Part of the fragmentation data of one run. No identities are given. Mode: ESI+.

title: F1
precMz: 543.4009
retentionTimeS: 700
mz_values: [109.0993,117.0648,157.0925,165.0496,184.0565,187.1447,233.0770,256.2565,264.1653,289.2476,291.1857,337.1747,353.2478,417.3710,502.2075,502.3596,523.4269,525.4039,540.4014,541.2980,541.3969,543.3971]
intensity_values: [5,6,6,6,5,6,6,8,7,9,6,5,6,9,6,6,6,9,8,7,23,100]

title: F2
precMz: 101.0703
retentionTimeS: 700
mz_values: [88.9983,101.0710]
intensity_values: [9,100]

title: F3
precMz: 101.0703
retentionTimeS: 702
mz_values: [89.0055,101.0699]
intensity_values: [10,100]

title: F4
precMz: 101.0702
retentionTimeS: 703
mz_values: [100.0163,100.0470,100.0747,100.1018,101.0708]
intensity_values: [6,6,7,7,100]

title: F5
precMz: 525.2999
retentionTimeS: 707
mz_values: [119.0865,123.0805,169.0915,215.1841,223.1378,258.1430,259.2545,285.0912,301.2690,323.2354,341.3071,403.1920,411.1589,455.3106,464.2572,469.2370,491.9652,522.3404,522.5768,523.3599,523.4088,525.2974]
intensity_values: [3,4,3,5,4,4,3,4,5,5,5,4,6,3,4,8,4,4,3,6,3,100]

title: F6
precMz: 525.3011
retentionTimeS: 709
mz_values: [93.0752,124.1209,184.0120,184.0618,202.1054,233.0623,242.1828,245.2329,246.1626,258.0768,291.1098,319.2600,379.1844,411.1592,414.1539,468.2250,469.2323,470.2432,486.3631,522.3408,523.3917,525.3012]
intensity_values: [4,3,3,3,3,5,3,3,3,3,4,4,3,4,3,9,6,9,6,5,5,100]

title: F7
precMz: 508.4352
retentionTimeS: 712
mz_values: [85.1021,127.0745,139.0735,140.0796,177.0929,319.2922,347.3314,348.3338,373.3062,385.3420,417.3732,418.3723,445.3622,446.3738,463.3769,464.3816,465.3757,508.4337]
intensity_values: [2,7,18,3,4,4,4,2,3,2,8,3,10,4,100,18,4,9]

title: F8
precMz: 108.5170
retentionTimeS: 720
mz_values: [86.5058,100.2123]
intensity_values: [100,57]

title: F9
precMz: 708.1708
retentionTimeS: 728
mz_values: [184.0727,223.0633,225.0431,299.0649,301.0571,355.0591,356.0686,357.0633,361.0421,371.1016,372.0993,373.0978,374.0984,375.0972,431.0818,432.0895,447.1283,448.1172,449.1251,704.4511,705.3785,708.1734]
intensity_values: [6,7,10,18,13,10,9,11,9,7,12,19,6,5,7,7,8,6,7,6,6,100]

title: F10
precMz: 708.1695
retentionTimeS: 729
mz_values: [155.1091,223.0618,224.0623,225.0417,225.0634,269.0079,283.0465,286.0041,299.0561,300.0587,301.0676,356.0668,357.0667,361.0280,372.1098,373.0941,374.0924,431.1071,447.1093,526.4307,705.5095,708.1727]
intensity_values: [6,11,5,9,5,5,6,6,7,7,6,5,9,8,5,6,5,5,5,6,5,100]

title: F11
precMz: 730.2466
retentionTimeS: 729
mz_values: [165.1612,184.0712,233.1756,264.1714,339.2937,341.3039,347.2553,376.1214,445.1257,591.5443,657.3566,685.4462,690.5111,691.4387,722.6713,726.5404,727.4715,727.5789,727.9823,728.4772,728.6234,730.2432]
intensity_values: [7,100,9,14,9,7,8,7,10,7,7,15,7,8,7,9,49,15,42,22,10,20]

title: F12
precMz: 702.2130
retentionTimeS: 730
mz_values: [167.0532,223.0620,225.0428,266.9972,281.0477,285.0083,297.0817,298.0803,299.0599,355.0671,356.0686,357.0641,359.0262,371.0991,372.0986,373.0938,429.0880,445.1207,446.1219,698.9612,699.5200,700.5129]
intensity_values: [12,44,12,15,35,27,34,14,44,55,15,22,36,100,39,13,33,63,30,14,12,17]

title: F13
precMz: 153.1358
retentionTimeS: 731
mz_values: [116.9712,126.0470,126.0653,153.1351]
intensity_values: [6,7,8,100]

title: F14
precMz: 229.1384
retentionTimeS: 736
mz_values: [119.9710,130.0806,154.0816,163.9567,186.9814,188.1165,189.1094,203.1564,211.1228,212.0626,229.1381]
intensity_values: [13,7,12,9,7,8,15,9,8,7,100]

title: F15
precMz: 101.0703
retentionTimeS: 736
mz_values: [100.0771,100.5086,101.0696]
intensity_values: [9,14,100]

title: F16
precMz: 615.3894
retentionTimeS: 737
mz_values: [95.0839,135.1144,171.0243,199.0251,239.0607,279.2343,295.1078,334.1561,335.1392,337.1656,339.1615,364.2634,387.3260,420.3901,571.5079,572.5120,612.4753,612.5360,613.3715,613.4417,613.5196,615.3883]
intensity_values: [13,24,14,15,14,18,14,15,14,76,17,20,15,20,35,18,17,41,18,40,52,100]

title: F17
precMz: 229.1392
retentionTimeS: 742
mz_values: [145.9244,145.9541,177.0059,184.8863,189.1082,229.1405]
intensity_values: [9,16,10,16,6,100]

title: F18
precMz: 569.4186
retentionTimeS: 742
mz_values: [123.0417,180.1132,190.9606,191.1026,192.1088,209.1123,219.1373,219.1744,258.2529,262.1507,263.1606,294.2983,312.1786,314.3265,330.2406,439.3015,534.4580,566.4283,567.3564,567.4045,567.4480,569.4213]
intensity_values: [6,7,4,5,5,4,5,5,4,30,10,5,6,4,4,4,5,13,6,12,6,100]

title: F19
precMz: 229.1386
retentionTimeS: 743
mz_values: [90.9780,107.0541,124.0844,148.0833,149.0873,163.9539,181.9520,225.7399,229.1381]
intensity_values: [6,5,7,6,4,4,7,5,100]

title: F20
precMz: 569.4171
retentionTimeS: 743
mz_values: [123.0415,145.0509,180.0766,180.1140,191.1030,192.1075,219.1346,234.1591,254.2393,262.1536,262.2374,290.1838,300.2919,307.2604,428.1719,440.1926,441.6738,442.6783,450.5271,554.5152,567.4016,569.4173]
intensity_values: [3,3,3,3,8,3,3,4,2,10,2,2,2,2,3,5,3,4,3,3,4,100]

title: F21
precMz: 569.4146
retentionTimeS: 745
mz_values: [81.0320,95.0845,101.0936,160.0408,177.0908,183.0744,190.1137,191.1117,205.1904,215.1714,227.1424,262.1495,290.1817,310.3131,311.3007,429.7807,544.8818,555.5698,566.5844,567.4275,567.4869,569.4149]
intensity_values: [3,4,3,3,3,3,3,4,3,4,3,4,6,3,5,4,3,3,3,6,4,100]

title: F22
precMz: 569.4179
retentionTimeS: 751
mz_values: [101.0716,191.1069,192.1203,193.1203,204.1652,219.0760,255.1492,261.1353,262.1748,277.1769,283.2578,290.1783,292.1945,311.2877,478.5323,523.4554,558.1375,567.3420,567.4034,567.4405,567.5056,569.4141]
intensity_values: [3,7,3,3,2,3,3,3,2,4,5,6,3,2,2,2,3,2,3,4,3,100]

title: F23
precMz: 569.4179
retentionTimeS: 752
mz_values: [95.0830,101.0698,147.1141,191.1046,205.1895,207.1561,219.0964,290.1813,303.2215,311.2990,313.0613,321.2724,337.2818,445.4485,485.4032,531.4402,543.2469,565.8904,566.4310,567.4416,567.4782,569.4171]
intensity_values: [3,3,3,4,4,3,6,5,4,6,4,3,6,4,3,5,4,3,3,13,6,100]

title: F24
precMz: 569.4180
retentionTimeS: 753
mz_values: [123.0394,247.1468,261.1397,263.2336,279.2393,290.1802,312.2411,331.2147,361.3110,429.3719,466.9603,518.5922,521.5044,531.4458,566.3979,566.4337,566.6260,566.8231,567.3618,567.4163,567.4718,569.4159]
intensity_values: [3,3,3,3,3,4,3,3,3,4,4,3,5,4,4,4,6,3,6,5,8,100]

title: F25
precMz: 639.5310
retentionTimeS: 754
mz_values: [121.0984,122.1069,134.1004,163.1446,168.0264,184.9907,199.1487,245.2260,247.2054,278.2235,307.2607,470.2519,526.4741,544.4771,554.2209,603.4329,614.6428,619.5267,620.5176,637.4342,637.5185,639.5318]
intensity_values: [6,6,6,6,7,7,7,6,8,7,6,6,11,10,6,18,6,7,7,8,27,100]

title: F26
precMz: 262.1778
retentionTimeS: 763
mz_values: [147.0908,160.0927,162.1004,195.9997,203.0966,219.1593,224.9951,251.9097,260.0289,262.1788]
intensity_values: [9,14,14,19,29,12,14,10,9,100]

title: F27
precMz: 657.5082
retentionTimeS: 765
mz_values: [148.0075,181.1625,195.0682,228.2667,231.1005,235.1266,250.1664,317.8885,319.2204,363.9104,377.2489,471.1709,477.3345,496.8300,585.4828,618.4174,620.4133,637.5196,654.5097,655.4667,655.5117,657.5078]
intensity_values: [9,10,8,6,9,17,7,7,6,8,6,7,6,6,7,15,7,7,38,22,23,100]

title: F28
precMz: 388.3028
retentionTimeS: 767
mz_values: [106.0645,107.0642,164.1142,177.1089,189.0083,203.0233,218.0512,251.0552,256.1274,275.1242,284.1207,289.1431,299.0759,314.8923,317.8187,330.0838,345.1866,346.6617,369.2756,386.1709]
intensity_values: [100,7,11,9,6,10,10,8,7,8,9,9,7,6,11,4,7,16,5,6]

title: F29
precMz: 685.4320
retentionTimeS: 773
mz_values: [85.1005,138.0964,157.1070,179.1043,219.0498,223.1207,223.9866,250.2268,268.1444,337.2157,362.2432,375.2090,549.4753,602.5082,669.5030,681.5175,682.5259,683.4432,683.4756,683.5225,683.5555,685.4354]
intensity_values: [5,3,6,2,2,2,3,3,3,3,3,3,3,3,3,6,5,4,6,6,10,100]

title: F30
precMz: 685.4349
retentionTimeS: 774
mz_values: [99.0807,109.0735,117.1003,123.0847,170.1210,269.1804,300.2549,307.1851,307.2654,327.9006,413.2401,516.3790,572.5164,573.5409,594.5444,650.4633,681.5094,682.4831,682.5211,683.4412,683.5145,685.4385]
intensity_values: [4,4,5,5,4,4,4,4,8,4,4,7,7,4,4,4,8,9,6,7,23,100]

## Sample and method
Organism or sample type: Mus musculus
MS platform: maXis
Preparation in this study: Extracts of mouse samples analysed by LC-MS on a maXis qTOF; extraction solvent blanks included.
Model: MUP-uPA
Genotype: wild type
Dataset: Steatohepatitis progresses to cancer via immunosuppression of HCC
